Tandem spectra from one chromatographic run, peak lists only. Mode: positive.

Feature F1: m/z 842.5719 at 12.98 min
[118.124, 5];[282.150, 6];[300.160, 8];[309.135, 4];[310.152, 5];[346.164, 25];[364.178, 11];[670.427, 8];[722.531, 5];[731.473, 5];[782.563, 19];[783.551, 4];[839.612, 7];[842.578, 100]

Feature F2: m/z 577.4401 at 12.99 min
[136.110, 5];[237.145, 5];[295.187, 22];[331.204, 7];[515.416, 5];[544.417, 4];[574.427, 9];[574.458, 13];[574.917, 5];[575.363, 16];[575.420, 10];[577.446, 100]

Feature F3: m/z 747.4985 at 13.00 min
[205.085, 2];[251.092, 9];[269.102, 2];[572.394, 1];[687.480, 1];[693.351, 3];[694.351, 2];[709.382, 100];[710.385, 34];[711.379, 27];[712.380, 2];[744.536, 10];[745.540, 8];[747.502, 17]

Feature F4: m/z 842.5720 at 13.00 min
[272.165, 3];[282.147, 5];[300.159, 8];[318.171, 7];[328.154, 3];[329.159, 5];[346.165, 18];[347.169, 4];[364.173, 5];[670.430, 4];[782.554, 9];[783.556, 5];[839.605, 4];[842.574, 100]

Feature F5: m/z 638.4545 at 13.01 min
[151.075, 6];[171.120, 4];[179.072, 7];[225.075, 18];[226.075, 7];[330.275, 4];[358.226, 10];[360.235, 32];[461.231, 6];[562.292, 6];[613.210, 6];[614.209, 4];[635.462, 4];[638.458, 100]

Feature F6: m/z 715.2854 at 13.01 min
[358.220, 15];[501.230, 12];[537.200, 19];[537.332, 10];[539.204, 18];[583.244, 25];[627.240, 60];[628.238, 25];[629.239, 18];[638.464, 15];[711.596, 12];[712.594, 11];[713.598, 10];[715.290, 100]

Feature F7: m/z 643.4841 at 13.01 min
[225.075, 19];[328.211, 16];[360.236, 100];[361.240, 41];[461.234, 33];[561.284, 18];[562.291, 33];[563.297, 15];[615.185, 15];[639.451, 15];[640.463, 29];[641.213, 71];[641.334, 16];[643.487, 42]

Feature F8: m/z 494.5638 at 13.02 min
[198.218, 5];[219.096, 6];[270.315, 14];[271.330, 6];[298.341, 6];[377.184, 6];[491.387, 8];[492.386, 5];[494.564, 100]

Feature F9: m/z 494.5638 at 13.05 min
[264.275, 6];[268.307, 3];[269.139, 3];[270.315, 6];[271.319, 3];[298.341, 3];[333.165, 4];[381.266, 5];[382.260, 3];[383.270, 3];[431.264, 4];[489.802, 3];[492.472, 5];[494.566, 100]

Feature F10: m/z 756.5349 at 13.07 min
[246.150, 6];[274.144, 7];[284.127, 7];[302.139, 12];[320.149, 29];[321.150, 9];[584.389, 16];[644.414, 14];[645.413, 7];[696.525, 10];[711.380, 28];[712.382, 29];[713.383, 12];[756.538, 100]

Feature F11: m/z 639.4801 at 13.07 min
[133.067, 9];[161.058, 10];[179.070, 14];[189.057, 11];[190.059, 11];[207.064, 23];[225.075, 100];[243.082, 23];[355.214, 24];[356.222, 9];[360.237, 53];[361.241, 13];[467.342, 12];[636.440, 13]

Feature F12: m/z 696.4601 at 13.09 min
[129.069, 12];[131.086, 8];[134.094, 9];[143.088, 9];[146.101, 9];[213.167, 15];[269.186, 20];[270.196, 12];[311.291, 8];[318.221, 13];[361.180, 23];[596.411, 9];[694.484, 11];[696.461, 100]

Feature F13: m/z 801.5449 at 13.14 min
[230.169, 11];[237.127, 10];[313.274, 17];[319.115, 7];[367.304, 7];[392.225, 8];[402.077, 9];[497.303, 21];[498.308, 9];[499.215, 7];[545.313, 20];[798.665, 9];[799.579, 13];[801.550, 100]

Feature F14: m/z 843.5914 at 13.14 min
[108.081, 13];[305.153, 18];[323.156, 17];[346.162, 26];[347.166, 13];[497.332, 13];[503.246, 16];[565.240, 29];[649.483, 14];[671.452, 15];[761.597, 18];[782.550, 16];[783.577, 25];[843.595, 100]

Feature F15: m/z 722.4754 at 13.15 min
[129.074, 9];[164.001, 7];[172.122, 12];[269.184, 8];[286.167, 8];[319.226, 9];[377.231, 7];[489.427, 8];[658.505, 7];[668.541, 7];[719.492, 10];[720.462, 8];[720.522, 9];[722.480, 100]

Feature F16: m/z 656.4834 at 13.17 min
[207.063, 19];[225.072, 51];[342.181, 15];[358.218, 14];[376.228, 27];[377.201, 13];[432.236, 17];[434.247, 17];[467.331, 15];[489.322, 12];[544.360, 16];[546.364, 22];[546.403, 20];[656.482, 100]

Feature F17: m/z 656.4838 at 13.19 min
[225.076, 29];[358.222, 24];[375.212, 26];[376.228, 59];[432.236, 17];[489.320, 33];[544.361, 39];[546.370, 30];[547.370, 38];[601.445, 20];[653.470, 20];[653.534, 21];[654.474, 26];[656.487, 100]

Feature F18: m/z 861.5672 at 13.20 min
[306.107, 15];[336.209, 11];[351.105, 15];[531.238, 11];[559.236, 11];[560.232, 11];[591.257, 13];[609.273, 15];[689.412, 11];[858.599, 21];[859.100, 11];[859.493, 22];[859.605, 25];[861.564, 100]

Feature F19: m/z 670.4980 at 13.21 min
[206.098, 5];[273.234, 5];[334.120, 6];[377.240, 5];[390.213, 5];[428.240, 6];[446.253, 28];[447.259, 5];[497.386, 6];[558.379, 15];[559.380, 7];[667.458, 4];[668.528, 9];[670.503, 100]

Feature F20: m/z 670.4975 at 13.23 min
[137.135, 8];[239.095, 6];[334.129, 7];[335.134, 5];[344.207, 5];[358.214, 4];[428.236, 7];[446.251, 24];[447.256, 10];[448.248, 7];[558.375, 29];[559.383, 11];[670.500, 100]

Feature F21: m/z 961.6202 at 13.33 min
[285.110, 10];[322.135, 10];[331.120, 10];[349.131, 30];[351.137, 10];[367.136, 13];[405.191, 9];[675.503, 9];[729.464, 17];[901.600, 12];[957.658, 21];[958.659, 83];[959.662, 77];[961.623, 100]

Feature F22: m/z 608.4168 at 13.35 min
[111.119, 8];[254.252, 9];[282.282, 8];[308.286, 8];[311.289, 5];[357.219, 5];[358.208, 6];[605.416, 10];[606.430, 11];[606.589, 5];[606.858, 5];[608.418, 100]

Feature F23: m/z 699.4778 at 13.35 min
[140.052, 4];[241.150, 7];[345.190, 4];[392.233, 9];[527.403, 8];[613.444, 27];[614.442, 15];[614.512, 7];[652.554, 5];[696.532, 6];[697.458, 5];[699.478, 100]

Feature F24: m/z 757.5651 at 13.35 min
[223.064, 8];[281.048, 10];[285.010, 9];[299.058, 8];[300.069, 9];[355.071, 9];[371.101, 12];[403.251, 9];[431.256, 23];[432.237, 19];[515.384, 24];[561.392, 10];[645.447, 22];[757.570, 100]

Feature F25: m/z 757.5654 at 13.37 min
[299.059, 9];[300.064, 6];[358.236, 7];[372.094, 8];[431.249, 17];[432.238, 7];[433.242, 10];[477.179, 7];[515.384, 14];[516.382, 8];[645.446, 16];[646.451, 13];[754.587, 7];[757.570, 100]

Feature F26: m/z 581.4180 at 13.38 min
[313.180, 25];[341.214, 16];[540.430, 9];[578.472, 15];[578.513, 6];[579.345, 6];[579.447, 11];[579.509, 7];[581.419, 100]

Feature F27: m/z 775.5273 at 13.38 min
[265.069, 7];[280.132, 6];[296.157, 5];[376.222, 8];[391.288, 7];[606.394, 5];[663.404, 23];[664.411, 7];[665.412, 8];[715.537, 5];[772.457, 6];[773.100, 9];[773.481, 6];[775.538, 100]

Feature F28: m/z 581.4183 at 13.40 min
[164.076, 7];[254.249, 9];[283.263, 7];[283.310, 8];[294.168, 7];[313.179, 15];[326.274, 8];[327.221, 8];[338.271, 7];[341.209, 12];[578.424, 8];[578.457, 10];[579.442, 6];[581.423, 100]

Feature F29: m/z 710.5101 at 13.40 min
[122.058, 8];[123.042, 5];[247.173, 5];[269.187, 33];[270.192, 13];[352.224, 7];[432.220, 45];[433.222, 15];[434.215, 11];[706.524, 6];[707.381, 5];[707.532, 9];[707.842, 5];[710.515, 100]

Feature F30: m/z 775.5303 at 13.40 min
[265.065, 6];[267.084, 7];[339.285, 4];[446.282, 4];[551.290, 5];[663.411, 12];[664.412, 17];[665.423, 6];[720.478, 6];[772.498, 7];[772.566, 5];[773.092, 5];[773.406, 5];[775.538, 100]

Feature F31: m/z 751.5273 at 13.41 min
[243.080, 7];[313.285, 7];[469.277, 5];[495.295, 6];[497.308, 19];[498.301, 6];[523.320, 12];[709.383, 18];[710.392, 11];[711.373, 19];[747.511, 6];[748.613, 5];[749.518, 19];[751.535, 100]

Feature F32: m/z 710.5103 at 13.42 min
[122.062, 13];[161.126, 7];[268.169, 6];[269.187, 11];[336.229, 12];[337.234, 8];[432.218, 48];[433.220, 12];[645.628, 6];[654.354, 6];[706.534, 6];[707.530, 13];[708.573, 11];[710.517, 100]

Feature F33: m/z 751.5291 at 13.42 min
[244.081, 4];[313.275, 5];[469.288, 4];[495.294, 8];[497.312, 17];[498.323, 5];[523.321, 5];[709.379, 10];[710.388, 4];[711.385, 10];[747.532, 5];[749.504, 6];[749.591, 6];[751.534, 100]

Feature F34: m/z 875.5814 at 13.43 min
[259.097, 13];[277.100, 12];[305.102, 11];[306.111, 11];[323.109, 58];[333.173, 9];[360.225, 9];[704.449, 12];[760.505, 9];[815.565, 15];[871.610, 9];[872.622, 71];[873.621, 33];[875.588, 100]

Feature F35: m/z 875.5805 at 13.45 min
[259.096, 16];[277.105, 11];[288.097, 8];[305.102, 22];[323.114, 40];[362.162, 11];[363.163, 9];[812.618, 8];[815.568, 13];[816.567, 8];[871.605, 12];[872.623, 70];[873.627, 49];[875.587, 100]

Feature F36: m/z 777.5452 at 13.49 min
[221.080, 14];[247.056, 7];[249.076, 7];[267.088, 12];[376.231, 7];[379.130, 6];[491.266, 6];[497.314, 7];[521.301, 6];[663.409, 8];[664.402, 8];[774.571, 7];[775.532, 53];[777.548, 100]

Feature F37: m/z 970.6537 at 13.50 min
[326.171, 10];[400.170, 16];[418.183, 21];[419.182, 9];[424.154, 10];[643.211, 8];[798.531, 10];[850.621, 9];[910.635, 9];[911.649, 11];[967.558, 8];[967.693, 7];[968.683, 11];[970.653, 100]

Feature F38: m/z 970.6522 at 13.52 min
[291.879, 7];[336.159, 13];[354.165, 13];[390.193, 15];[401.180, 8];[418.187, 14];[419.182, 20];[450.101, 7];[451.122, 8];[587.344, 7];[910.634, 17];[968.621, 8];[968.687, 7];[970.656, 100]

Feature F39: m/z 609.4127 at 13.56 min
[105.065, 6];[116.060, 6];[117.070, 5];[178.071, 5];[254.235, 6];[309.292, 5];[313.755, 6];[358.217, 5];[369.194, 5];[370.209, 4];[577.250, 6];[591.409, 5];[607.428, 5];[609.414, 100]

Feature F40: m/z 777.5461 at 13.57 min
[221.079, 10];[249.072, 9];[267.087, 15];[313.275, 10];[323.140, 7];[376.228, 9];[497.305, 11];[498.312, 10];[521.303, 19];[664.425, 6];[773.599, 7];[774.544, 8];[775.536, 23];[777.546, 100]

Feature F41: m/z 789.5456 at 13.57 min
[128.103, 5];[140.052, 5];[235.097, 5];[279.085, 8];[548.393, 5];[562.341, 5];[565.296, 5];[677.430, 19];[678.419, 6];[678.457, 5];[679.438, 5];[786.581, 14];[787.586, 15];[789.547, 100]

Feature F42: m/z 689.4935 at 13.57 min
[140.057, 7];[195.037, 8];[376.221, 8];[465.242, 17];[466.262, 8];[467.263, 9];[572.472, 7];[577.369, 14];[578.372, 27];[579.374, 8];[580.418, 8];[687.512, 32];[687.594, 18];[689.496, 100]

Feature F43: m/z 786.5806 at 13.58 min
[279.087, 24];[505.281, 12];[618.377, 12];[674.451, 22];[675.455, 12];[677.425, 39];[678.423, 30];[679.451, 13];[729.538, 17];[783.507, 18];[783.658, 11];[784.503, 12];[784.563, 33];[786.578, 100]

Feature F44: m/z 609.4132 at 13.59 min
[129.065, 3];[282.289, 3];[284.254, 4];[307.309, 3];[311.298, 3];[325.217, 2];[328.826, 3];[358.218, 4];[369.202, 3];[442.220, 3];[443.246, 2];[606.366, 3];[606.419, 5];[609.416, 100]

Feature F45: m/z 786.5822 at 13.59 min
[207.102, 13];[235.101, 14];[279.084, 18];[297.096, 12];[506.268, 11];[548.378, 13];[674.460, 16];[675.463, 12];[677.418, 36];[678.442, 13];[729.529, 23];[783.497, 12];[784.575, 13];[786.584, 100]

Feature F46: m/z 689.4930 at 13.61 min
[278.120, 5];[353.119, 7];[435.266, 5];[447.245, 5];[465.251, 6];[466.240, 5];[577.366, 25];[578.371, 16];[579.385, 10];[603.391, 4];[614.471, 6];[685.572, 6];[687.505, 11];[689.496, 100]

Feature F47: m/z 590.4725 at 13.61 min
[177.108, 5];[282.277, 4];[348.251, 5];[587.361, 8];[587.413, 6];[587.474, 8];[587.547, 7];[588.400, 5];[588.445, 7];[588.509, 6];[588.907, 5];[590.476, 100]

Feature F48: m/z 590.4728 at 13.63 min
[195.107, 3];[205.111, 3];[282.273, 3];[310.310, 4];[348.249, 10];[349.259, 5];[366.258, 3];[528.370, 4];[533.463, 3];[587.417, 4];[587.542, 3];[588.403, 6];[588.560, 4];[590.474, 100]

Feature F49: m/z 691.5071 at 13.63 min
[122.093, 6];[145.031, 5];[350.062, 5];[358.218, 5];[359.222, 5];[465.245, 5];[468.257, 5];[577.372, 14];[578.382, 6];[579.385, 18];[580.388, 8];[614.456, 13];[689.494, 54];[691.507, 100]

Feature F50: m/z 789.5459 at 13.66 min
[207.101, 6];[235.097, 5];[261.076, 4];[279.087, 23];[280.089, 6];[297.098, 8];[353.159, 4];[617.401, 10];[677.425, 7];[729.528, 15];[730.531, 8];[786.587, 10];[787.590, 6];[789.551, 100]

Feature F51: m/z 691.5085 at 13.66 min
[140.055, 3];[358.219, 5];[465.248, 6];[467.266, 7];[577.372, 8];[578.363, 4];[579.386, 16];[580.393, 14];[581.396, 4];[614.447, 7];[615.469, 3];[688.477, 5];[689.500, 21];[691.514, 100]

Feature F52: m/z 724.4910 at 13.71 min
[117.067, 12];[255.228, 14];[269.187, 22];[270.197, 9];[359.226, 16];[460.402, 13];[640.477, 14];[641.481, 10];[685.456, 9];[686.439, 14];[721.469, 10];[722.455, 15];[722.501, 13];[724.493, 100]

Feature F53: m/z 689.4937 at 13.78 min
[308.295, 9];[358.214, 21];[359.217, 6];[376.225, 8];[404.260, 37];[405.266, 12];[406.266, 9];[434.238, 8];[465.251, 14];[577.375, 28];[578.380, 12];[686.515, 23];[687.523, 18];[689.502, 100]

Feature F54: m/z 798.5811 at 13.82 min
[301.092, 7];[376.237, 11];[417.238, 6];[497.292, 6];[556.323, 6];[574.332, 17];[621.239, 6];[667.471, 5];[686.465, 14];[687.466, 7];[762.598, 5];[795.469, 7];[795.505, 8];[798.589, 100]

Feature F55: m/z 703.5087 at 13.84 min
[361.207, 2];[404.207, 2];[405.177, 4];[462.246, 2];[479.261, 14];[480.262, 5];[535.321, 2];[591.389, 32];[592.389, 12];[593.385, 7];[647.453, 2];[700.620, 2];[701.532, 2];[703.510, 100]

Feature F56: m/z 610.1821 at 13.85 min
[147.064, 19];[149.046, 17];[221.081, 30];[239.094, 34];[267.004, 20];[281.050, 22];[282.045, 19];[285.008, 34];[299.062, 41];[355.067, 100];[356.068, 33];[357.066, 25];[400.988, 27];[610.182, 79]

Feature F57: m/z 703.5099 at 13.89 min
[349.127, 1];[367.132, 1];[423.196, 1];[461.253, 3];[479.261, 8];[480.267, 3];[481.275, 1];[535.322, 1];[591.387, 26];[592.390, 9];[593.391, 2];[647.439, 1];[701.534, 1];[703.512, 100]

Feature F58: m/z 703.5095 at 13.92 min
[335.216, 1];[367.133, 1];[461.249, 1];[462.262, 1];[479.263, 9];[480.261, 3];[517.310, 1];[591.388, 29];[592.389, 9];[593.389, 2];[594.398, 1];[647.449, 1];[701.532, 2];[703.513, 100]

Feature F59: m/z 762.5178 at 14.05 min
[94.074, 10];[439.210, 10];[495.268, 52];[496.274, 26];[551.328, 36];[552.330, 12];[607.391, 11];[663.455, 100];[664.458, 45];[665.467, 8];[725.378, 11];[726.374, 9];[727.372, 10];[762.522, 12]

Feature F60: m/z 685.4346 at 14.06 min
[685.366, 1];[685.436, 100]

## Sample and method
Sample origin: Cyanobacteria
Mass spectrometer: maXis
Preparation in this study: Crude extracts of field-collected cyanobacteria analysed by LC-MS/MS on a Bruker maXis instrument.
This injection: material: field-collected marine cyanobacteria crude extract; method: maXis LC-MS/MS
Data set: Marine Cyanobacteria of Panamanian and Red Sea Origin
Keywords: cyanobacteria
Accession: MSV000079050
